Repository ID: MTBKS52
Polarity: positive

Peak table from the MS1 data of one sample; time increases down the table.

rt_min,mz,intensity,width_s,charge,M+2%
11.56,471.228,5.9e1,5,-,-
11.56,515.316,5.3e1,9,-,-
11.56,543.270,4.9e1,4,1,-
11.56,355.278,3.4e1,4,-,-
11.56,544.283,2.7e1,5,-,-
11.56,158.001,2.0e1,8,-,-
11.56,403.155,1.9e1,4,-,-
11.56,405.270,1.8e1,5,-,-
11.57,497.309,7.2e1,11,-,-
11.57,569.236,5.5e1,7,-,-
11.57,553.270,4.4e1,10,-,-
11.57,511.253,2.8e1,3,-,-
11.58,470.228,5.9e1,2,-,-
11.58,1056.575,2.8e1,2,-,-
11.58,565.181,1.5e1,4,-,-
11.58,407.187,1.5e1,6,-,-
11.59,985.555,2.5e1,3,-,-
11.59,309.206,2.3e1,7,-,-
11.59,568.229,5.0e1,14,-,-
11.59,570.230,2.2e1,6,-,-
11.60,581.287,2.5e1,4,-,-
11.60,494.300,1.8e1,5,-,-
11.61,141.963,3.6e1,2,-,-
11.61,617.230,1.6e1,3,-,-
11.61,101.073,1.4e1,9,-,-
11.62,545.783,2.7e1,7,-,-
11.64,158.961,5.3e1,8,-,-
11.64,571.231,3.0e1,9,-,-
11.64,288.634,2.6e1,2,-,-
11.64,534.335,2.2e1,4,1,-
11.64,130.968,2.2e1,16,-,-
11.64,498.295,1.9e1,8,-,-
11.64,113.014,1.5e1,18,-,-
11.64,619.265,4.6e1,3,-,-
11.64,128.953,1.9e1,9,-,-
11.65,650.215,1.6e1,3,-,-
11.65,576.243,1.5e1,6,-,-
11.66,338.274,4.3e1,2,-,-
11.66,569.229,3.3e1,6,-,-
11.66,573.240,2.0e1,6,-,-
11.66,287.115,1.6e1,3,-,-
11.67,580.289,7.3e1,4,-,-
11.67,633.194,3.3e1,5,-,-
11.67,581.280,2.8e1,3,-,-
11.67,601.250,1.7e1,6,-,-
11.67,651.210,1.6e1,5,-,-
11.69,539.284,2.8e1,3,-,-
11.69,637.203,1.9e1,4,-,-
11.70,139.990,3.2e1,3,-,-
11.70,243.208,2.9e1,8,-,-
11.70,355.268,2.2e1,4,-,-
11.70,286.119,1.9e1,6,-,-
11.70,128.947,1.6e1,4,-,-
11.70,571.240,2.9e1,4,-,-
11.70,584.262,1.8e1,3,-,-
11.72,157.999,2.1e1,4,-,-
11.75,338.279,4.6e1,4,-,-
11.75,100.508,3.1e1,12,-,-
11.75,115.966,2.6e1,17,-,-
11.76,186.963,3.1e1,5,-,-
11.76,184.985,2.6e1,12,-,-
11.77,139.986,4.1e1,4,-,-
11.78,338.286,4.1e1,5,-,-
11.78,1104.035,1.4e1,5,-,-
11.78,100.014,1.4e1,2,-,-
11.79,478.295,3.5e1,8,-,-
11.79,143.965,2.3e1,5,-,-
11.79,619.275,1.8e1,4,-,-
11.79,1103.056,1.4e1,4,-,-
11.80,454.292,5.0e1,12,-,-
11.80,353.263,2.2e1,4,-,-
11.81,498.359,1.4e1,4,-,-
11.82,158.963,5.6e1,20,-,-
11.82,128.953,2.1e1,8,-,-
11.82,524.285,1.9e1,5,-,-
11.83,113.965,3.8e1,24,-,-
11.85,508.288,1.6e1,4,-,-
11.85,1102.784,1.4e1,6,-,-
11.87,253.052,2.3e1,8,-,-
11.87,280.229,2.1e1,4,-,-
11.87,130.964,2.0e1,4,-,-
11.88,471.250,5.7e1,10,-,-
11.89,455.217,3.2e1,4,-,-
11.89,974.532,1.6e1,4,-,-
11.90,507.267,6.3e1,11,-,-
11.90,186.960,3.3e1,5,-,-
11.90,113.016,1.8e1,12,-,-
11.90,416.223,1.7e1,9,-,-
11.91,243.212,2.3e1,3,-,-
11.91,529.249,2.0e1,4,-,-
11.91,261.226,5.7e1,10,-,-
11.91,489.142,2.3e1,7,-,-
11.91,128.949,1.6e1,8,-,-
11.93,572.439,5.9e1,11,-,-
11.93,545.387,3.1e1,4,-,-
11.94,520.340,1.8e1,4,-,-
11.94,904.510,1.7e1,4,-,-
11.94,140.993,1.5e1,4,-,-
11.94,101.069,1.4e1,8,-,-
11.96,511.382,2.7e1,2,-,-
